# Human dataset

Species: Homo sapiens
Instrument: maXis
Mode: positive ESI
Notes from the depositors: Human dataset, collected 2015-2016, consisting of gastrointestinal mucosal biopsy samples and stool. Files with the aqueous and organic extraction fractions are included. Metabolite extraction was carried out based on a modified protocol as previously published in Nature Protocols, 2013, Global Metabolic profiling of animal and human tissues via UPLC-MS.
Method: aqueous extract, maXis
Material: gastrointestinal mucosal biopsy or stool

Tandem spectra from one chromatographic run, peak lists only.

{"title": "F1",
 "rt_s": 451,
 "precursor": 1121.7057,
 "ions": [[120.080, 10000], [129.102, 3628], [136.075, 6245], [183.148, 3989], [242.148, 5122], [244.092, 5752], [314.115, 4043], [315.128, 4309], [326.170, 7197], [794.404, 4973]]}

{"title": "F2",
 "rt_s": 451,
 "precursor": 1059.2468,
 "ions": [[120.080, 5864], [129.065, 4109], [129.102, 10000], [136.074, 4521], [169.098, 4858], [186.083, 4238], [243.142, 4211], [399.202, 4341], [560.295, 4160], [676.010, 4832]]}

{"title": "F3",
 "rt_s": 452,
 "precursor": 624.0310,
 "ions": [[393.970, 336], [413.976, 234], [415.972, 253], [455.987, 295], [475.992, 387], [477.989, 518], [540.005, 1262], [558.015, 440], [622.030, 10000], [624.031, 302]]}

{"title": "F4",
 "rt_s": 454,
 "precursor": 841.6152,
 "ions": [[110.070, 3562], [114.052, 2903], [120.081, 10000], [129.102, 6694], [136.075, 7896], [204.133, 3547], [227.061, 3240], [315.126, 4104], [326.171, 3174], [794.395, 3174]]}

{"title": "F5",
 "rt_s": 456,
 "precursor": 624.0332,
 "ions": [[393.971, 422], [413.976, 286], [415.971, 305], [455.986, 269], [475.994, 403], [477.988, 610], [540.006, 1483], [558.017, 503], [622.029, 10000], [624.035, 258]]}

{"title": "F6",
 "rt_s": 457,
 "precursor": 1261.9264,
 "ions": [[120.081, 6890], [136.076, 4468], [204.134, 5977], [244.090, 4253], [314.115, 7798], [315.127, 5117], [326.170, 10000], [454.228, 6348], [908.495, 4453], [1020.578, 5547]]}

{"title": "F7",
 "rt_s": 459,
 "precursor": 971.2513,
 "ions": [[129.064, 3386], [129.102, 10000], [200.102, 9287], [240.098, 2993], [244.094, 2595], [257.124, 2603], [271.141, 2690], [314.174, 2468], [328.160, 3621], [651.995, 2710]]}

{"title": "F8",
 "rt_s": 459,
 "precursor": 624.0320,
 "ions": [[393.971, 336], [413.974, 232], [415.971, 220], [455.987, 279], [475.992, 308], [477.987, 540], [540.005, 1202], [558.015, 344], [622.029, 10000], [624.032, 273]]}

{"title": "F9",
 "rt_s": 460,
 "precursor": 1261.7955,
 "ions": [[120.080, 5371], [129.101, 5615], [136.075, 5903], [183.150, 5449], [204.133, 6494], [326.169, 10000], [631.335, 4939], [907.489, 7563], [1021.578, 5166], [1091.615, 5083]]}

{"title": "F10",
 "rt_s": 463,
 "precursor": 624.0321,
 "ions": [[393.970, 290], [413.975, 223], [415.971, 273], [455.987, 240], [475.992, 410], [477.988, 416], [540.005, 1225], [558.014, 395], [622.029, 10000], [624.033, 248]]}

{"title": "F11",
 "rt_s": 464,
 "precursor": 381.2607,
 "ions": [[134.140, 397], [135.933, 462], [147.080, 413], [171.062, 4126], [173.078, 935], [211.982, 386], [277.940, 408], [299.131, 440], [313.213, 674], [381.261, 10000]]}

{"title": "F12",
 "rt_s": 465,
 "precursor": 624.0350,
 "ions": [[331.954, 214], [393.969, 414], [413.975, 204], [475.993, 281], [477.989, 554], [540.005, 1471], [558.016, 498], [622.029, 10000], [624.033, 256]]}

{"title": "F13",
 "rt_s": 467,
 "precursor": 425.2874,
 "ions": [[107.087, 1123], [140.987, 1077], [155.876, 1123], [205.015, 1232], [215.089, 7285], [217.102, 1326], [219.193, 1061], [245.020, 1061], [332.213, 1638], [425.286, 10000]]}

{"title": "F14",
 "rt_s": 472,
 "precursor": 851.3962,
 "ions": [[110.069, 2063], [120.079, 5068], [129.102, 6504], [136.075, 3445], [143.115, 1550], [159.090, 2952], [185.134, 1466], [201.123, 2659], [437.191, 10000], [438.195, 3499]]}

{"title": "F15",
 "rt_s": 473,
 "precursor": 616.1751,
 "ions": [[155.098, 818], [205.015, 380], [328.191, 374], [394.040, 374], [498.143, 385], [555.166, 476], [557.163, 2947], [558.166, 1658], [614.179, 1716], [616.175, 10000]]}

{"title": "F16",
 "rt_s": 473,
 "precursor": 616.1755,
 "ions": [[155.096, 529], [354.144, 566], [498.143, 879], [555.160, 685], [557.163, 4087], [558.165, 1840], [558.267, 626], [559.165, 670], [614.172, 722], [616.176, 10000]]}

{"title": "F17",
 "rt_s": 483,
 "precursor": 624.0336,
 "ions": [[393.969, 256], [413.975, 227], [415.973, 209], [455.985, 340], [475.995, 251], [477.989, 508], [540.006, 1181], [558.016, 451], [622.030, 10000]]}

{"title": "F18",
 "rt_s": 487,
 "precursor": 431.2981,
 "ions": [[87.950, 1035], [133.970, 1052], [143.055, 1368], [188.998, 1102], [197.084, 1135], [198.970, 1169], [270.881, 1152], [319.126, 1135], [354.290, 1219], [431.297, 10000]]}

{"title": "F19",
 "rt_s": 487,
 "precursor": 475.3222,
 "ions": [[112.971, 958], [135.008, 762], [238.978, 773], [250.084, 762], [287.910, 773], [297.027, 838], [329.976, 816], [331.208, 729], [341.240, 903], [475.325, 10000]]}

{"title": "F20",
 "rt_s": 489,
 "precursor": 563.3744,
 "ions": [[143.920, 1059], [155.063, 1059], [232.114, 1652], [303.800, 1059], [339.087, 1203], [340.846, 1077], [365.147, 1149], [505.234, 1365], [547.360, 1185], [563.374, 10000]]}

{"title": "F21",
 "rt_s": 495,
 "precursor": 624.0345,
 "ions": [[331.953, 239], [393.970, 392], [415.973, 218], [455.986, 288], [475.993, 254], [477.989, 568], [540.005, 1360], [558.014, 438], [622.029, 10000], [624.031, 255]]}

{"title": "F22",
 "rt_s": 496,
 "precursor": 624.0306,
 "ions": [[331.953, 244], [393.969, 454], [413.976, 300], [455.985, 238], [475.993, 366], [477.989, 547], [540.005, 1476], [558.017, 486], [622.029, 10000], [624.033, 302]]}

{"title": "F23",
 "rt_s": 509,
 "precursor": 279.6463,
 "ions": [[104.107, 2991], [112.989, 4392], [118.921, 2366], [124.998, 4478], [136.930, 6445], [162.945, 6060], [172.949, 2061], [180.958, 3687], [184.073, 10000], [198.970, 2505]]}

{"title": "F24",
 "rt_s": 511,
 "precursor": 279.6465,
 "ions": [[104.107, 2751], [112.989, 2837], [118.918, 1984], [124.998, 2388], [136.931, 2411], [154.943, 2000], [162.946, 3398], [180.955, 3833], [184.072, 10000], [198.968, 1305]]}

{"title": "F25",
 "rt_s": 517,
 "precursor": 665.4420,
 "ions": [[166.071, 899], [184.968, 936], [227.110, 1285], [236.056, 911], [278.999, 899], [313.233, 1285], [461.258, 949], [622.024, 2534], [623.023, 911], [665.443, 10000]]}

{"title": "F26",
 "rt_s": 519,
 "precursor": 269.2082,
 "ions": [[114.965, 972], [118.919, 3811], [136.930, 10000], [154.941, 4080], [172.949, 1471], [190.969, 984], [192.956, 3491], [210.966, 1969], [232.975, 1816], [269.212, 1202]]}

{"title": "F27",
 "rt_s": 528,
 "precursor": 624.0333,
 "ions": [[331.952, 238], [393.968, 399], [415.971, 221], [455.986, 263], [475.992, 275], [477.988, 500], [540.005, 1273], [558.014, 381], [622.029, 10000], [624.033, 247]]}

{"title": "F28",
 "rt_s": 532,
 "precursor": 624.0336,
 "ions": [[393.971, 316], [413.977, 256], [415.972, 236], [455.986, 307], [475.991, 264], [477.989, 534], [540.005, 1108], [558.017, 327], [622.029, 10000]]}

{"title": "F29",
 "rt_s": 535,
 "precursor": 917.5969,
 "ions": [[120.081, 1693], [129.102, 2002], [266.280, 2183], [339.288, 6699], [340.291, 2247], [438.296, 3079], [439.298, 2864], [462.298, 2216], [480.305, 10000], [481.316, 2512]]}

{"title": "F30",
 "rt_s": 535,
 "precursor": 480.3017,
 "ions": [[98.981, 393], [109.098, 381], [121.099, 255], [135.114, 423], [155.007, 691], [173.018, 276], [308.290, 1852], [309.293, 294], [339.284, 10000], [340.287, 1797]]}

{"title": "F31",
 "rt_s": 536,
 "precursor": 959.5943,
 "ions": [[104.105, 2625], [120.078, 1493], [216.060, 1714], [339.283, 10000], [340.290, 1678], [462.292, 1766], [480.301, 5669], [481.302, 2791], [522.348, 4885], [544.327, 1422]]}

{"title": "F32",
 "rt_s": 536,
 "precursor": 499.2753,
 "ions": [[104.102, 3716], [136.929, 1997], [184.070, 10000], [185.069, 1964], [321.200, 1783], [339.281, 4502], [459.241, 5386], [460.243, 1620], [475.204, 2177], [496.325, 1849]]}

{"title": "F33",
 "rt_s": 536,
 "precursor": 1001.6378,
 "ions": [[104.105, 1863], [184.070, 2480], [480.339, 1092], [481.340, 519], [485.255, 643], [504.337, 806], [522.347, 10000], [523.349, 4072], [524.355, 458], [544.329, 939]]}

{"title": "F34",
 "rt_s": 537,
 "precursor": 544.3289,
 "ions": [[104.105, 3486], [146.978, 1851], [184.069, 355], [339.283, 1575], [340.286, 524], [441.227, 320], [485.256, 10000], [486.259, 2433], [487.261, 469], [544.328, 1429]]}

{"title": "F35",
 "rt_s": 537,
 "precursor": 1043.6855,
 "ions": [[104.105, 1465], [184.070, 2505], [504.335, 625], [522.347, 10000], [523.350, 2756], [524.352, 555], [1043.686, 1016]]}

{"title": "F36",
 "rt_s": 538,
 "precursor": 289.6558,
 "ions": [[104.104, 3501], [152.902, 2607], [170.911, 2421], [184.068, 4917], [188.922, 4302], [196.927, 5249], [214.935, 5493], [237.989, 8564], [252.949, 4414], [255.997, 10000]]}

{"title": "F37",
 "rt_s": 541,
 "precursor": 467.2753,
 "ions": [[98.984, 900], [173.017, 571], [202.004, 477], [296.294, 995], [313.268, 547], [327.288, 10000], [328.292, 2537], [385.293, 2161], [386.294, 789], [450.297, 489]]}

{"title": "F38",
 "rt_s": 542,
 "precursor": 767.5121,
 "ions": [[103.878, 531], [110.071, 654], [120.080, 637], [129.099, 514], [136.082, 508], [184.069, 464], [431.256, 436], [619.312, 447], [647.294, 447], [767.511, 10000]]}

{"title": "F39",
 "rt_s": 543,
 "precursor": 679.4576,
 "ions": [[104.108, 260], [184.072, 374], [257.213, 216], [352.045, 161], [401.796, 179], [461.284, 165], [521.008, 188], [555.312, 175], [556.746, 156], [679.459, 10000]]}

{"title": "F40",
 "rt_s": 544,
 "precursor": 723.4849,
 "ions": [[79.005, 377], [102.038, 372], [133.087, 372], [136.071, 367], [176.162, 403], [183.143, 372], [184.071, 490], [388.873, 377], [399.139, 428], [723.482, 10000]]}

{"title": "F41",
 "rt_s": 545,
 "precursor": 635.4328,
 "ions": [[104.109, 129], [124.083, 131], [184.075, 190], [188.095, 127], [213.091, 164], [252.930, 131], [313.111, 139], [405.955, 139], [487.263, 131], [635.433, 10000]]}

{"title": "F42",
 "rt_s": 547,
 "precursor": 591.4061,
 "ions": [[102.067, 293], [184.073, 1301], [207.995, 273], [213.988, 246], [266.973, 262], [276.029, 246], [351.150, 254], [365.022, 312], [535.285, 624], [591.404, 10000]]}

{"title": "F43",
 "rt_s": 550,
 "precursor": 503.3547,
 "ions": [[104.107, 1511], [124.999, 1150], [181.028, 1017], [184.072, 1331], [240.103, 950], [335.165, 922], [353.187, 656], [387.166, 684], [417.142, 637], [503.354, 10000]]}

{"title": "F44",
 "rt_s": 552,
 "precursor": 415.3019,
 "ions": [[136.921, 2537], [145.050, 461], [154.934, 1863], [197.090, 455], [237.206, 528], [333.141, 837], [351.147, 1147], [369.159, 886], [371.238, 662], [415.301, 10000]]}

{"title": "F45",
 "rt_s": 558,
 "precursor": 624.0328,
 "ions": [[331.953, 229], [393.970, 417], [413.977, 280], [455.988, 277], [475.993, 388], [477.989, 572], [540.005, 1283], [541.007, 226], [558.016, 461], [622.029, 10000]]}

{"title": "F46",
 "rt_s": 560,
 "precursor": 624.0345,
 "ions": [[393.969, 304], [413.976, 210], [415.973, 224], [455.986, 280], [475.992, 344], [477.988, 500], [540.005, 1144], [558.016, 442], [622.029, 10000], [624.032, 211]]}

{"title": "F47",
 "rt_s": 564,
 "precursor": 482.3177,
 "ions": [[98.982, 209], [155.008, 427], [216.058, 321], [310.305, 1580], [311.309, 269], [341.300, 10000], [342.303, 1855], [343.305, 258]]}

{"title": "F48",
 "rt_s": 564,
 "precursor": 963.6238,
 "ions": [[216.060, 588], [310.304, 740], [341.299, 9312], [342.303, 2350], [421.263, 1062], [464.304, 2969], [465.308, 458], [482.316, 10000], [483.320, 2605], [484.324, 498]]}

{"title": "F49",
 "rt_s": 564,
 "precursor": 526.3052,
 "ions": [[98.983, 867], [104.105, 773], [155.007, 2244], [173.017, 1257], [184.070, 2961], [341.299, 10000], [342.303, 3308], [354.294, 1764], [421.262, 660], [465.229, 620]]}

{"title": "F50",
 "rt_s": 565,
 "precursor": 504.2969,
 "ions": [[120.963, 831], [194.999, 1786], [341.298, 3389], [342.301, 1383], [381.292, 847], [443.245, 928], [444.255, 815], [461.255, 10000], [462.258, 2473], [504.297, 825]]}

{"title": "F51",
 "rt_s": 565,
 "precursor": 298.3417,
 "ions": [[136.927, 719], [154.942, 335], [156.172, 701], [158.187, 2146], [184.200, 356], [186.218, 3525], [187.222, 494], [192.953, 290], [213.936, 290], [298.342, 10000]]}

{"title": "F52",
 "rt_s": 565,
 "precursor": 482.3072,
 "ions": [[98.978, 361], [155.005, 549], [198.046, 275], [216.054, 316], [267.258, 253], [310.298, 1949], [311.303, 404], [341.292, 10000], [342.296, 2194], [343.298, 475]]}

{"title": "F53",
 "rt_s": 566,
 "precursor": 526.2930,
 "ions": [[104.102, 1616], [124.994, 620], [155.004, 526], [184.066, 10000], [185.069, 600], [258.101, 289], [341.292, 2603], [342.295, 576], [506.340, 432], [524.351, 1471]]}

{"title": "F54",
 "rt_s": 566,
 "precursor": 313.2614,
 "ions": [[91.049, 2300], [110.099, 1320], [125.087, 847], [136.922, 1428], [149.018, 10000], [150.022, 1114], [184.062, 1174], [255.997, 956], [275.246, 896], [313.261, 1768]]}

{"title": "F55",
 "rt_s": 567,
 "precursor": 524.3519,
 "ions": [[104.103, 1685], [124.995, 518], [184.067, 10000], [185.069, 551], [258.100, 271], [341.291, 497], [506.340, 513], [524.351, 1821]]}

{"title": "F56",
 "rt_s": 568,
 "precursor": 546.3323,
 "ions": [[104.103, 3101], [146.975, 2620], [184.065, 403], [341.292, 2001], [342.293, 762], [443.234, 412], [487.260, 10000], [488.264, 2275], [489.266, 704], [546.329, 1665]]}

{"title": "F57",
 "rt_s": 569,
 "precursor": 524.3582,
 "ions": [[104.104, 1724], [124.996, 580], [184.069, 10000], [185.071, 543], [258.103, 254], [341.296, 438], [506.347, 376], [524.358, 1460]]}

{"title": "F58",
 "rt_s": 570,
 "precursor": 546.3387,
 "ions": [[104.104, 3875], [184.068, 3474], [247.201, 1497], [291.223, 1486], [341.295, 2742], [461.245, 1212], [487.264, 10000], [487.328, 1383], [488.267, 3474], [546.341, 2993]]}

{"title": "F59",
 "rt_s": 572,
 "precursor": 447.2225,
 "ions": [[109.095, 754], [134.973, 2302], [209.005, 3472], [313.254, 6143], [314.255, 1431], [353.244, 1400], [354.255, 914], [415.197, 623], [429.217, 1080], [447.223, 10000]]}

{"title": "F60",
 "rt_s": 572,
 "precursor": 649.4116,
 "ions": [[152.050, 304], [184.063, 667], [184.090, 304], [185.060, 311], [266.108, 282], [283.008, 289], [342.296, 300], [436.961, 282], [513.876, 311], [649.411, 10000]]}
